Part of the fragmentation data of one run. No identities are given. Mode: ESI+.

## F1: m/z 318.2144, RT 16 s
101.019 (91), 106.033 (60), 106.052 (116), 131.089 (81), 144.099 (999), 145.103 (81), 175.121 (330), 186.079 (109), 189.005 (74), 227.017 (81), 229.046 (112), 256.071 (42), 285.910 (91), 299.084 (77)

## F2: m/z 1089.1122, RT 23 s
135.070 (31), 150.091 (999), 151.095 (134), 168.103 (698), 169.111 (52), 742.799 (36)

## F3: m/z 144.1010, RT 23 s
92.949 (75), 97.034 (77), 132.971 (59), 140.954 (39), 144.099 (999)

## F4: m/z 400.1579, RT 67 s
121.066 (240), 121.100 (100), 140.014 (68), 147.027 (64), 152.072 (72), 152.106 (362), 155.048 (125), 163.072 (64), 187.048 (82), 277.015 (75), 314.164 (161), 318.215 (118), 327.021 (72), 330.867 (140), 348.944 (79), 357.174 (75), 379.843 (93), 400.160 (999)

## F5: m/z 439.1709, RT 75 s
109.027 (83), 144.081 (79), 145.045 (144), 148.081 (183), 160.075 (489), 184.073 (83), 202.084 (87), 222.013 (122), 231.047 (131), 310.893 (100), 353.179 (70), 364.114 (109), 372.097 (131), 372.998 (144), 378.003 (79), 437.160 (96), 439.175 (999)

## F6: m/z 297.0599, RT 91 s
77.036 (59), 105.032 (999), 106.034 (76), 177.058 (96), 178.057 (43), 239.023 (59), 250.130 (49), 251.058 (70), 252.046 (63), 255.995 (59), 277.037 (43), 277.155 (41), 278.244 (53), 283.183 (55), 292.684 (55), 294.944 (41), 295.163 (45), 297.057 (237)

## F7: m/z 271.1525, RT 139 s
99.042 (82), 136.922 (73), 145.027 (89), 148.085 (85), 164.079 (54), 169.030 (76), 186.069 (85), 204.015 (66), 225.998 (82), 229.070 (85), 231.081 (70), 233.049 (76), 235.005 (95), 266.035 (76), 271.149 (999)

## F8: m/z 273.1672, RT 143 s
98.972 (128), 131.000 (140), 185.142 (84), 191.022 (72), 221.033 (68), 262.998 (104), 273.170 (999)

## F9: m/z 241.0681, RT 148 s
121.023 (112), 131.006 (92), 165.989 (86), 170.024 (99), 176.981 (129), 177.030 (109), 179.002 (82), 181.005 (79), 189.010 (82), 191.004 (162), 195.028 (105), 209.007 (122), 214.020 (89), 227.025 (214), 229.037 (501), 230.024 (105), 239.078 (86), 241.068 (999)

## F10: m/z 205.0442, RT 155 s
87.036 (70), 95.044 (82), 105.070 (228), 140.985 (73), 146.997 (120), 156.031 (92), 158.988 (82), 162.041 (117), 169.072 (85), 171.048 (171), 179.040 (92), 180.052 (101), 183.075 (85), 184.963 (89), 185.115 (70), 194.105 (107), 197.045 (76), 205.043 (999)

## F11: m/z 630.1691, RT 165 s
85.026 (111), 129.054 (78), 147.067 (87), 153.019 (142), 177.054 (137), 195.026 (75), 303.086 (999), 304.087 (249), 331.101 (75), 359.040 (54), 377.050 (78), 395.065 (75), 449.141 (122), 465.144 (183), 476.113 (337), 477.116 (78), 611.199 (77), 630.173 (356)

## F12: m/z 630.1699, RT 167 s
129.055 (99), 153.017 (304), 177.054 (129), 179.031 (109), 303.087 (999), 304.093 (258), 325.070 (88), 331.094 (118), 359.041 (129), 377.052 (153), 431.126 (132), 449.139 (327), 465.138 (273), 476.109 (364), 477.130 (98), 611.199 (123), 612.200 (75), 630.170 (472)

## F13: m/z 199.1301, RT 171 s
84.959 (94), 99.046 (148), 128.946 (125), 131.003 (116), 158.005 (215), 162.921 (121), 163.939 (99), 170.058 (161), 171.101 (103), 173.987 (130), 174.992 (134), 175.974 (67), 176.969 (175), 177.062 (246), 179.141 (112), 187.087 (116), 192.001 (125), 199.132 (999)

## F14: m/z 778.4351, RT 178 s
168.096 (35), 207.062 (40), 212.137 (30), 237.135 (55), 254.161 (53), 334.205 (33), 392.057 (37), 421.996 (35), 470.170 (38), 520.279 (39), 534.713 (31), 593.351 (51), 679.406 (32), 708.410 (32), 718.423 (43), 761.404 (48), 762.403 (40), 778.433 (999)

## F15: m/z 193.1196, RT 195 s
125.963 (141), 134.056 (88), 145.006 (67), 146.985 (109), 149.012 (98), 160.998 (39), 171.082 (116), 173.025 (81), 175.029 (56), 177.157 (74), 193.122 (999)

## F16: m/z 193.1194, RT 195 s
105.032 (91), 111.933 (106), 113.958 (53), 149.013 (84), 151.987 (103), 154.938 (80), 177.010 (99), 177.108 (68), 193.117 (999)

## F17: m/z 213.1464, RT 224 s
84.958 (41), 85.027 (59), 113.962 (62), 139.010 (82), 147.040 (46), 149.095 (51), 150.089 (92), 153.024 (67), 170.999 (72), 173.004 (69), 189.974 (74), 195.118 (113), 196.123 (49), 213.147 (999)

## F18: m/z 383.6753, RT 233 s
127.089 (128), 130.065 (95), 156.996 (87), 209.068 (58), 215.105 (171), 312.131 (62), 335.126 (77), 335.165 (66), 354.070 (128), 360.676 (95), 361.118 (77), 369.162 (98), 369.696 (73), 370.191 (84), 374.673 (551), 376.673 (109), 377.089 (102), 383.674 (999)

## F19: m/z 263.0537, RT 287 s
123.080 (54), 166.973 (64), 186.952 (81), 207.015 (101), 208.998 (95), 209.033 (155), 223.056 (88), 223.084 (78), 224.062 (84), 229.017 (64), 237.033 (138), 241.098 (71), 243.035 (105), 245.111 (67), 252.919 (54), 254.078 (88), 257.856 (115), 263.057 (999)

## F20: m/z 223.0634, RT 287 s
105.037 (124), 123.122 (55), 155.017 (96), 156.963 (105), 207.040 (344), 209.013 (133), 210.003 (133), 216.023 (133), 223.064 (999)

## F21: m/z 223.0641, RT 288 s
81.071 (96), 133.980 (86), 144.985 (83), 155.058 (96), 159.946 (72), 175.978 (124), 177.055 (79), 188.949 (86), 192.999 (79), 195.023 (79), 195.977 (110), 201.030 (76), 206.983 (86), 207.220 (86), 209.031 (103), 216.968 (79), 220.934 (93), 223.063 (999)

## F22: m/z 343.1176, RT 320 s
181.012 (68), 197.007 (74), 234.963 (79), 281.084 (88), 285.037 (65), 285.071 (62), 287.940 (62), 297.069 (71), 298.080 (65), 299.088 (162), 309.080 (162), 313.068 (244), 314.072 (65), 328.096 (111), 329.103 (111), 337.911 (91), 341.029 (68), 343.122 (999)

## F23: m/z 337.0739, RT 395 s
153.987 (47), 186.985 (55), 208.863 (58), 223.060 (61), 228.035 (66), 254.142 (55), 263.010 (50), 271.134 (71), 278.967 (76), 280.045 (79), 300.062 (53), 300.996 (45), 311.959 (61), 312.017 (124), 335.145 (29), 335.205 (63), 337.074 (999)

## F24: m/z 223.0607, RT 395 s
164.985 (710), 166.922 (552), 169.987 (736), 180.968 (578), 187.017 (342), 195.033 (789), 200.974 (552), 207.036 (999), 209.013 (946)

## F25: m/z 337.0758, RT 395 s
96.902 (24), 115.957 (21), 153.038 (28), 174.880 (25), 177.008 (24), 249.027 (22), 257.953 (23), 263.006 (43), 276.928 (24), 283.030 (25), 291.069 (37), 297.085 (45), 298.876 (22), 302.070 (31), 316.008 (28), 334.724 (31), 335.132 (24), 337.073 (999)

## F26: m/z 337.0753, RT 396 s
91.053 (20), 168.030 (19), 227.060 (24), 230.033 (17), 249.930 (13), 267.996 (16), 274.898 (13), 278.133 (20), 281.057 (18), 297.198 (33), 299.113 (19), 301.052 (11), 306.033 (23), 307.062 (11), 317.239 (12), 320.237 (19), 331.031 (27), 337.075 (999)

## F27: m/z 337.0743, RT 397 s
217.007 (25), 223.061 (28), 224.062 (25), 233.173 (17), 234.979 (23), 237.918 (32), 259.966 (37), 260.985 (40), 280.940 (25), 293.076 (20), 299.169 (39), 310.023 (52), 326.943 (21), 334.209 (25), 337.073 (999)

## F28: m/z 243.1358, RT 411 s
115.037 (83), 143.997 (99), 166.923 (103), 174.972 (71), 176.005 (107), 183.016 (135), 185.030 (83), 202.066 (63), 206.031 (115), 208.085 (111), 212.143 (99), 215.022 (79), 215.063 (123), 217.073 (95), 226.016 (115), 227.188 (103), 240.907 (103), 243.136 (999)

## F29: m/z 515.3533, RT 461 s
89.058 (270), 93.065 (128), 133.086 (205), 165.091 (125), 175.979 (104), 177.110 (250), 233.191 (170), 239.157 (94), 254.075 (94), 265.166 (97), 277.223 (246), 321.241 (166), 343.663 (118), 398.865 (97), 401.176 (97), 403.229 (704), 452.771 (101), 515.350 (999)

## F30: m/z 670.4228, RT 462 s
133.087 (29), 155.066 (32), 244.295 (18), 260.115 (19), 271.154 (30), 301.165 (26), 303.142 (26), 332.180 (23), 347.163 (18), 359.207 (19), 391.202 (27), 419.222 (21), 425.886 (20), 436.217 (19), 453.700 (26), 597.328 (50), 667.471 (35), 670.423 (999)

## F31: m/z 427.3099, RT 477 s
90.970 (73), 133.087 (105), 165.095 (82), 233.190 (71), 276.007 (77), 277.217 (71), 315.183 (658), 316.191 (139), 364.721 (89), 367.214 (134), 368.708 (77), 387.720 (86), 409.229 (71), 409.751 (93), 420.781 (159), 423.256 (96), 423.771 (66), 427.309 (999)

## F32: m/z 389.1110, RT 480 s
150.047 (134), 167.054 (166), 181.022 (125), 191.010 (125), 193.005 (134), 207.029 (121), 209.016 (112), 223.061 (999), 224.060 (152), 225.042 (533), 227.045 (116), 281.050 (139), 283.051 (161), 297.075 (233), 299.063 (175), 299.930 (148), 365.962 (148), 387.220 (479)

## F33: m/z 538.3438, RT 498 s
127.046 (54), 147.118 (44), 154.056 (60), 155.071 (40), 172.066 (61), 177.113 (42), 201.066 (42), 202.078 (44), 215.085 (56), 233.199 (54), 248.980 (52), 265.164 (50), 271.155 (50), 284.888 (48), 348.874 (44), 474.808 (42), 530.048 (42), 538.342 (999)

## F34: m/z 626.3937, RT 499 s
133.084 (25), 155.062 (26), 171.065 (36), 172.069 (27), 188.068 (31), 214.113 (28), 233.198 (23), 235.146 (30), 236.037 (26), 375.205 (58), 419.206 (30), 479.116 (31), 486.934 (36), 513.261 (27), 553.292 (27), 603.005 (26), 623.453 (36), 626.396 (999)

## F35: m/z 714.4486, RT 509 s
133.093 (32), 155.066 (33), 171.061 (27), 179.140 (24), 271.164 (42), 287.142 (44), 303.140 (44), 347.164 (33), 365.207 (31), 375.206 (25), 391.188 (25), 392.193 (24), 479.240 (30), 601.318 (47), 611.794 (28), 641.346 (39), 710.487 (47), 714.451 (999)

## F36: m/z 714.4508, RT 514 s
179.075 (38), 218.072 (27), 233.186 (27), 271.152 (28), 273.118 (32), 287.150 (28), 303.136 (43), 331.172 (41), 347.172 (27), 375.193 (46), 460.877 (27), 479.239 (35), 648.434 (26), 709.487 (27), 710.495 (97), 711.438 (27), 711.502 (44), 714.448 (999)

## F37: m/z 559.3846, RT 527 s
89.060 (225), 108.102 (137), 133.082 (206), 177.113 (206), 178.108 (132), 209.108 (152), 221.138 (152), 233.189 (186), 271.189 (166), 277.082 (152), 277.217 (157), 278.899 (137), 377.012 (127), 447.258 (279), 483.109 (152), 485.211 (118), 521.353 (142), 559.389 (999)

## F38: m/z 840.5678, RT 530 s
87.041 (180), 89.055 (83), 133.093 (115), 147.080 (166), 163.076 (115), 177.106 (151), 215.129 (137), 233.186 (231), 234.198 (87), 275.228 (79), 277.220 (151), 278.167 (101), 278.210 (83), 303.229 (108), 370.837 (87), 507.010 (79), 823.539 (220), 840.577 (999)

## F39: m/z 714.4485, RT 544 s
89.060 (40), 117.062 (45), 234.184 (37), 245.102 (42), 246.105 (45), 259.146 (40), 262.899 (42), 265.177 (42), 287.147 (87), 332.097 (37), 405.230 (45), 463.256 (55), 467.016 (37), 492.030 (40), 641.346 (57), 643.362 (39), 711.488 (69), 714.448 (999)

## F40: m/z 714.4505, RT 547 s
171.073 (34), 192.017 (28), 237.115 (29), 243.120 (50), 246.088 (32), 271.154 (38), 287.168 (33), 331.178 (29), 350.794 (27), 359.205 (38), 370.908 (40), 460.119 (29), 463.256 (39), 464.260 (30), 641.347 (69), 710.495 (34), 710.706 (28), 714.445 (999)

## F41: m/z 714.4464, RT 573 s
215.101 (22), 247.101 (24), 271.146 (21), 277.140 (24), 303.142 (43), 391.192 (28), 479.244 (56), 562.803 (27), 565.860 (23), 622.644 (28), 641.352 (64), 655.334 (23), 694.467 (31), 708.465 (31), 710.494 (66), 711.492 (80), 712.517 (23), 714.448 (999)

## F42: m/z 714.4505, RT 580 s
185.068 (19), 214.117 (25), 244.128 (19), 246.109 (25), 259.120 (36), 287.150 (26), 322.235 (19), 375.202 (23), 463.256 (38), 641.355 (26), 642.351 (20), 710.484 (70), 711.054 (21), 711.490 (21), 712.038 (24), 712.447 (23), 712.503 (24), 714.448 (999)

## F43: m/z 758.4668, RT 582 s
89.058 (64), 105.041 (39), 177.113 (39), 202.076 (46), 218.070 (63), 227.126 (48), 242.943 (44), 262.094 (44), 271.146 (38), 321.180 (43), 419.220 (56), 694.604 (46), 723.022 (40), 754.500 (48), 754.525 (52), 755.522 (79), 756.328 (52), 758.478 (999)

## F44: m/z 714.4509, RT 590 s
89.058 (60), 127.037 (61), 150.098 (53), 183.101 (68), 199.093 (119), 246.106 (65), 257.143 (58), 285.185 (47), 315.175 (58), 331.171 (76), 391.198 (71), 463.236 (53), 608.087 (57), 642.359 (55), 711.494 (79), 711.522 (103), 712.461 (65), 714.444 (999)

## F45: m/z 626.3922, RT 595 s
127.033 (23), 171.064 (41), 215.090 (25), 243.125 (41), 247.108 (29), 259.807 (26), 271.169 (23), 287.145 (31), 347.166 (23), 514.265 (27), 553.280 (25), 576.407 (54), 577.415 (27), 581.359 (25), 620.426 (65), 621.439 (27), 623.451 (84), 626.393 (999)

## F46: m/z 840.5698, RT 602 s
89.062 (122), 107.046 (67), 109.104 (57), 133.082 (294), 147.083 (54), 159.111 (57), 165.095 (78), 175.093 (54), 175.111 (63), 194.110 (63), 233.191 (329), 247.207 (57), 277.198 (91), 279.218 (87), 288.932 (57), 728.840 (61), 837.600 (65), 840.576 (999)

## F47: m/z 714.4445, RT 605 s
127.034 (38), 140.069 (27), 200.099 (24), 215.092 (36), 222.138 (25), 287.144 (70), 347.162 (47), 435.224 (61), 463.247 (29), 479.239 (59), 616.299 (35), 641.350 (47), 642.354 (29), 710.492 (35), 711.313 (37), 711.493 (39), 711.900 (25), 714.448 (999)

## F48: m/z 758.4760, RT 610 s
133.068 (25), 139.064 (19), 155.064 (39), 158.059 (23), 184.114 (23), 221.146 (28), 243.120 (26), 277.216 (36), 405.224 (22), 435.207 (24), 704.193 (27), 737.494 (40), 754.531 (61), 755.462 (27), 755.519 (30), 756.429 (22), 756.712 (23), 758.473 (999)

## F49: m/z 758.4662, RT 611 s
133.086 (51), 155.062 (30), 163.078 (34), 199.095 (89), 244.134 (45), 287.149 (50), 303.142 (34), 331.169 (60), 347.168 (44), 376.193 (45), 391.192 (31), 419.228 (166), 435.227 (43), 524.267 (54), 686.377 (49), 754.529 (68), 756.755 (49), 758.471 (999)

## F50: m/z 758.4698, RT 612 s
127.035 (28), 199.114 (42), 200.099 (41), 233.092 (30), 235.024 (28), 271.164 (29), 283.152 (29), 287.145 (30), 331.171 (73), 391.202 (49), 435.204 (38), 479.236 (37), 645.289 (27), 699.375 (27), 701.419 (30), 754.511 (51), 755.535 (92), 758.474 (999)

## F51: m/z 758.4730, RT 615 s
121.063 (39), 134.088 (38), 191.147 (51), 215.091 (51), 215.979 (42), 243.153 (47), 281.177 (40), 290.126 (32), 300.699 (54), 331.173 (58), 394.888 (31), 669.433 (31), 685.327 (43), 699.383 (47), 754.527 (107), 755.469 (36), 755.517 (62), 758.476 (999)

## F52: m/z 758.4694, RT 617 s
119.051 (36), 121.067 (27), 171.060 (51), 172.083 (31), 199.080 (29), 216.003 (31), 218.073 (34), 243.116 (58), 259.107 (30), 304.147 (25), 331.165 (29), 507.268 (32), 658.842 (32), 737.480 (40), 754.512 (68), 755.511 (50), 756.527 (32), 758.478 (999)

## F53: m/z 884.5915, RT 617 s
133.081 (121), 177.124 (114), 199.090 (93), 233.190 (78), 236.201 (61), 242.848 (68), 262.951 (86), 277.211 (118), 319.226 (68), 321.241 (75), 512.714 (64), 516.765 (68), 594.950 (75), 631.805 (71), 684.628 (64), 757.445 (164), 773.135 (103), 884.596 (999)

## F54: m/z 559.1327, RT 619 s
91.057 (28), 165.086 (35), 223.065 (137), 225.064 (33), 226.061 (56), 227.042 (36), 268.998 (45), 277.217 (70), 287.006 (40), 300.052 (33), 301.060 (34), 356.078 (36), 358.065 (32), 371.099 (29), 372.107 (57), 373.101 (65), 374.101 (48), 559.130 (999)

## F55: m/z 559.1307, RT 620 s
133.084 (198), 165.091 (135), 177.109 (133), 225.042 (72), 226.066 (121), 227.042 (82), 232.107 (97), 260.226 (72), 268.991 (87), 277.218 (68), 286.022 (77), 299.064 (97), 358.072 (82), 371.046 (77), 371.106 (72), 373.100 (369), 447.263 (84), 559.133 (999)

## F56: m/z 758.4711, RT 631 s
123.953 (33), 171.061 (42), 199.096 (33), 200.089 (32), 200.105 (46), 246.104 (44), 276.099 (41), 287.146 (88), 331.170 (48), 347.174 (64), 391.199 (47), 419.220 (32), 507.280 (80), 685.368 (54), 742.538 (29), 754.522 (73), 755.511 (87), 758.473 (999)

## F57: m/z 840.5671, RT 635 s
89.062 (77), 91.065 (51), 133.089 (117), 165.093 (98), 189.084 (68), 233.187 (208), 247.203 (79), 277.194 (66), 398.118 (49), 486.958 (43), 491.283 (53), 541.339 (47), 773.431 (45), 774.447 (47), 824.601 (43), 832.181 (53), 832.979 (47), 840.574 (999)

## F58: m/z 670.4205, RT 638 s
121.065 (22), 134.090 (21), 186.924 (27), 199.094 (42), 232.098 (32), 246.101 (40), 260.119 (19), 271.143 (39), 276.113 (30), 375.206 (31), 419.220 (32), 583.793 (21), 597.339 (30), 650.436 (20), 667.403 (20), 667.472 (24), 668.470 (20), 670.425 (999)

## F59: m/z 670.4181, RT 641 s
127.038 (25), 159.070 (28), 171.062 (31), 218.077 (24), 243.121 (42), 287.151 (31), 288.141 (28), 322.239 (28), 391.191 (31), 435.222 (37), 597.317 (40), 597.371 (26), 649.437 (26), 666.460 (26), 667.483 (31), 668.465 (37), 668.479 (44), 670.419 (999)

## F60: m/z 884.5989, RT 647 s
89.061 (184), 137.020 (116), 165.094 (102), 175.092 (89), 177.110 (174), 191.106 (75), 209.117 (89), 233.189 (327), 277.213 (109), 278.209 (89), 528.254 (82), 567.096 (78), 669.423 (89), 757.472 (78), 823.023 (82), 867.561 (112), 868.592 (106), 884.597 (999)

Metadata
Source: Citrus sinensis
MS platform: maXis 4G
Extract: ethanol (100%)
Material: leaf
Project: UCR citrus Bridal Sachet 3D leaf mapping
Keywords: citrus, orange, HLB, greening, leaf
